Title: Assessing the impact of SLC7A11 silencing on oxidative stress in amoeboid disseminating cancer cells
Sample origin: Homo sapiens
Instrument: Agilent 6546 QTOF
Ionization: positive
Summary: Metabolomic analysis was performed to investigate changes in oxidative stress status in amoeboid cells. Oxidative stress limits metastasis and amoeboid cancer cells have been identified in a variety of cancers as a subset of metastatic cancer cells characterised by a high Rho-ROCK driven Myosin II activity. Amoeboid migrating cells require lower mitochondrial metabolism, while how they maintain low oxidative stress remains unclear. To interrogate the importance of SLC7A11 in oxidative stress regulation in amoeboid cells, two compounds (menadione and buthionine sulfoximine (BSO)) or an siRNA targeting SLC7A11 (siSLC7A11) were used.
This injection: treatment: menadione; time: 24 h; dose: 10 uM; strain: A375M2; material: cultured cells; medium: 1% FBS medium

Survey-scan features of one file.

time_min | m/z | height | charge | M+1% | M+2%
5.87 | 255.106 | 2.7e4 | - | - | -
5.92 | 198.939 | 2.5e4 | - | - | -
5.92 | 428.826 | 2.5e4 | - | - | -
5.95 | 352.932 | 5.3e3 | - | - | -
5.97 | 123.053 | 2.5e4 | - | - | -
5.97 | 214.926 | 1.4e4 | - | - | -
5.97 | 363.091 | 1.3e4 | - | - | -
5.97 | 252.864 | 5.9e3 | - | - | -
5.99 | 341.108 | 8.4e3 | - | - | -
6.02 | 664.112 | 1.1e4 | 1 | 32 | -
6.02 | 173.091 | 5.9e3 | - | - | -
6.04 | 223.067 | 2.8e4 | 1 | 10 | -
6.04 | 406.943 | 2.0e4 | - | - | -
6.04 | 414.995 | 1.7e4 | 1 | 11 | -
6.04 | 210.104 | 8.6e3 | - | - | -
6.04 | 436.975 | 6.8e3 | - | - | -
6.04 | 118.946 | 5.4e3 | - | - | -
6.05 | 102.054 | 1.2e4 | - | - | -
6.05 | 245.049 | 8.0e3 | - | - | -
6.07 | 127.086 | 9.0e3 | - | - | -
6.07 | 239.032 | 7.3e3 | - | - | -
6.09 | 215.015 | 1.3e4 | - | - | -
6.09 | 181.105 | 1.0e4 | - | - | -
6.09 | 428.923 | 7.4e3 | - | - | -
6.10 | 566.842 | 1.3e4 | - | - | -
6.10 | 256.110 | 6.4e3 | - | - | -
6.12 | 239.965 | 8.0e3 | - | - | -
6.14 | 110.008 | 5.7e3 | - | - | -
6.17 | 465.315 | 1.3e4 | - | - | -
6.19 | 183.111 | 5.6e3 | - | - | -
6.20 | 588.821 | 8.7e3 | - | - | -
6.24 | 116.940 | 2.3e4 | - | - | -
6.24 | 683.965 | 5.3e3 | - | - | -
6.25 | 370.889 | 6.0e3 | - | - | -
6.27 | 202.923 | 1.1e4 | - | - | -
6.29 | 156.980 | 6.6e3 | - | - | -
6.30 | 332.942 | 1.2e4 | - | - | -
6.30 | 246.933 | 9.4e3 | - | - | -
6.32 | 102.925 | 2.3e4 | - | - | -
6.32 | 158.968 | 5.9e3 | - | - | -
6.34 | 254.184 | 8.6e3 | - | - | -
6.34 | 396.896 | 6.2e3 | - | - | -
6.35 | 396.883 | 5.3e3 | - | - | -
6.40 | 171.111 | 2.9e4 | 1 | 13 | -
6.40 | 235.128 | 9.2e3 | - | - | -
6.42 | 129.101 | 9.8e3 | - | - | -
6.44 | 237.083 | 1.5e4 | 1 | 26 | -
6.44 | 215.101 | 1.1e4 | - | - | -
6.44 | 343.958 | 1.1e4 | - | - | -
6.45 | 396.884 | 6.2e3 | - | - | -
6.47 | 242.915 | 1.2e4 | - | - | -
6.50 | 743.891 | 5.3e3 | - | - | -
6.52 | 567.928 | 7.1e3 | - | - | -
6.54 | 196.916 | 9.9e3 | - | - | -
6.55 | 529.985 | 7.9e3 | - | - | -
6.55 | 529.998 | 5.6e3 | - | - | -
6.57 | 721.913 | 7.0e3 | 1 | 27 | -
6.65 | 271.124 | 9.7e3 | - | - | -
6.65 | 545.946 | 9.7e3 | - | - | -
6.67 | 112.050 | 1.3e4 | - | - | -
6.67 | 123.054 | 1.2e4 | - | - | -
6.67 | 254.184 | 1.1e4 | - | - | -
6.67 | 664.112 | 1.0e4 | - | - | -
6.67 | 465.205 | 8.5e3 | - | - | -
6.67 | 266.109 | 5.3e3 | - | - | -
6.69 | 253.078 | 2.5e4 | 1 | 13 | -
6.69 | 275.059 | 5.5e3 | - | - | -
6.70 | 167.080 | 1.1e4 | - | - | -
6.70 | 314.205 | 6.7e3 | - | - | -
6.70 | 371.227 | 6.6e3 | - | - | -
6.70 | 540.157 | 5.7e3 | - | - | -
6.72 | 157.096 | 1.3e4 | - | - | -
6.72 | 211.095 | 1.2e4 | - | - | -
6.72 | 210.104 | 1.2e4 | - | - | -
6.72 | 445.005 | 1.1e4 | 1 | 22 | -
6.74 | 134.059 | 3.4e4 | - | - | -
6.74 | 565.219 | 3.4e4 | 1 | 31 | 7
6.74 | 226.127 | 2.7e4 | - | - | -
6.74 | 170.080 | 2.2e4 | - | - | -
6.74 | 213.085 | 1.4e4 | - | - | -
6.74 | 124.075 | 1.3e4 | - | - | -
6.74 | 699.941 | 6.8e3 | - | - | -
6.75 | 581.183 | 1.4e4 | 1 | 27 | -
6.75 | 138.065 | 7.5e3 | - | - | -
6.75 | 313.221 | 7.5e3 | - | - | -
6.75 | 587.200 | 7.1e3 | 1 | 34 | -
6.75 | 779.121 | 5.3e3 | 1 | 41 | -
6.77 | 492.045 | 9.5e3 | - | - | -
6.77 | 529.993 | 7.8e3 | - | - | -
6.77 | 757.146 | 7.7e3 | 1 | 39 | -
6.77 | 173.091 | 7.6e3 | - | - | -
6.79 | 280.097 | 6.2e3 | - | - | -
6.80 | 146.044 | 5.8e3 | - | - | -
6.82 | 202.179 | 3.2e4 | 1 | 17 | -
6.82 | 241.116 | 1.7e4 | - | - | -
6.82 | 424.099 | 1.2e4 | 1 | 23 | -
6.82 | 259.073 | 8.5e3 | - | - | -
6.82 | 213.067 | 7.2e3 | - | - | -
6.82 | 102.090 | 6.0e3 | - | - | -
6.84 | 214.153 | 3.0e4 | - | - | -
6.84 | 115.122 | 1.6e4 | - | - | -
6.84 | 129.138 | 6.6e3 | - | - | -
6.84 | 376.888 | 5.7e3 | - | - | -
6.84 | 252.169 | 5.3e3 | - | - | -
6.85 | 116.088 | 6.6e3 | - | - | -
6.87 | 268.102 | 2.1e4 | - | - | -
6.87 | 241.153 | 1.3e4 | - | - | -
6.87 | 343.232 | 7.8e3 | - | - | -
6.87 | 285.104 | 7.7e3 | - | - | -
6.89 | 162.065 | 3.3e4 | 1 | 12 | -
6.89 | 164.081 | 9.6e3 | - | - | -
6.89 | 108.055 | 8.3e3 | - | - | -
6.89 | 111.054 | 7.1e3 | - | - | -
6.89 | 573.931 | 6.7e3 | - | - | -
6.89 | 257.122 | 6.5e3 | - | - | -
6.90 | 535.984 | 3.4e4 | 1 | 12 | -
6.90 | 360.022 | 1.8e4 | 1 | 18 | -
6.90 | 237.132 | 1.8e4 | - | - | -
6.90 | 366.038 | 1.4e4 | - | - | -
6.90 | 304.064 | 1.4e4 | - | - | -
6.90 | 194.043 | 1.2e4 | - | - | -
6.90 | 665.124 | 1.1e4 | 1 | 28 | -
6.90 | 258.059 | 1.0e4 | - | - | -
6.90 | 212.054 | 9.7e3 | - | - | -
6.90 | 102.054 | 9.5e3 | - | - | -
6.90 | 557.965 | 9.3e3 | - | - | -
6.90 | 711.947 | 8.8e3 | - | - | -
6.90 | 276.069 | 8.7e3 | - | - | -
6.90 | 542.001 | 8.2e3 | - | - | -
6.90 | 631.136 | 7.6e3 | - | - | -
6.90 | 284.123 | 7.5e3 | - | - | -
6.90 | 435.205 | 7.5e3 | 1 | 26 | -
6.90 | 520.009 | 7.0e3 | - | - | -
6.90 | 240.048 | 7.0e3 | - | - | -
6.90 | 134.026 | 6.2e3 | - | - | -
6.90 | 733.925 | 5.6e3 | - | - | -
6.90 | 286.053 | 5.6e3 | - | - | -
6.90 | 563.982 | 5.4e3 | - | - | -
6.92 | 327.077 | 1.4e4 | - | - | -
6.92 | 370.102 | 1.3e4 | - | - | -
6.92 | 453.168 | 8.5e3 | - | - | -
6.92 | 238.117 | 7.9e3 | - | - | -
6.92 | 332.942 | 7.3e3 | - | - | -
6.92 | 503.146 | 6.7e3 | - | - | -
6.92 | 134.070 | 6.4e3 | - | - | -
6.92 | 148.059 | 6.1e3 | - | - | -
6.92 | 179.080 | 5.5e3 | - | - | -
6.94 | 121.064 | 2.6e4 | 1 | 13 | -
6.94 | 107.048 | 1.8e4 | - | - | -
6.94 | 118.064 | 1.3e4 | - | - | -
6.94 | 137.059 | 1.3e4 | - | - | -
6.94 | 105.044 | 1.2e4 | - | - | -
6.94 | 103.054 | 1.1e4 | - | - | -
6.94 | 529.981 | 7.0e3 | - | - | -
6.94 | 305.095 | 5.9e3 | - | - | -
6.94 | 108.080 | 5.8e3 | - | - | -
6.95 | 395.989 | 1.1e4 | - | - | -
6.95 | 156.980 | 8.9e3 | - | - | -
6.95 | 457.187 | 7.2e3 | - | - | -
6.95 | 354.924 | 6.1e3 | - | - | -
6.97 | 330.033 | 6.5e3 | - | - | -
6.99 | 216.053 | 1.1e4 | - | - | -
6.99 | 301.141 | 1.0e4 | - | - | -
6.99 | 328.268 | 8.0e3 | - | - | -
6.99 | 200.075 | 6.9e3 | - | - | -
7.00 | 441.162 | 1.7e4 | - | - | -
7.00 | 254.111 | 1.3e4 | - | - | -
7.00 | 470.055 | 1.3e4 | 1 | 34 | -
7.00 | 258.108 | 1.1e4 | - | - | -
7.00 | 112.111 | 1.1e4 | - | - | -
7.00 | 523.979 | 1.0e4 | - | - | -
7.00 | 266.080 | 7.5e3 | - | - | -
7.00 | 108.043 | 7.4e3 | - | - | -
7.00 | 514.029 | 7.3e3 | - | - | -
7.00 | 170.048 | 6.5e3 | - | - | -
7.00 | 668.009 | 6.4e3 | - | - | -
7.00 | 152.031 | 6.1e3 | - | - | -
7.00 | 801.106 | 5.7e3 | - | - | -
7.02 | 326.130 | 2.6e4 | - | - | -
7.02 | 587.199 | 2.5e4 | 1 | 24 | -
7.02 | 508.011 | 2.4e4 | 1 | 17 | -
7.02 | 343.231 | 2.3e4 | 1 | 16 | -
7.02 | 276.093 | 2.1e4 | - | - | -
7.02 | 757.146 | 1.7e4 | 1 | 29 | -
7.02 | 661.994 | 1.6e4 | 1 | 22 | -
7.02 | 492.045 | 1.4e4 | - | - | -
7.02 | 182.043 | 1.2e4 | - | - | -
7.02 | 683.973 | 1.0e4 | - | - | -
7.02 | 603.166 | 1.0e4 | - | - | -
7.02 | 249.053 | 1.0e4 | - | - | -
7.02 | 136.038 | 8.7e3 | - | - | -
7.02 | 779.124 | 8.5e3 | 1 | 42 | -
7.02 | 250.102 | 7.7e3 | - | - | -
7.02 | 795.092 | 7.6e3 | 1 | 35 | -
7.02 | 705.955 | 7.0e3 | - | - | -
7.02 | 124.036 | 6.8e3 | - | - | -
7.02 | 151.047 | 6.2e3 | - | - | -
7.02 | 112.038 | 6.1e3 | - | - | -
7.02 | 955.084 | 5.9e3 | - | - | -
7.02 | 763.158 | 5.8e3 | - | - | -
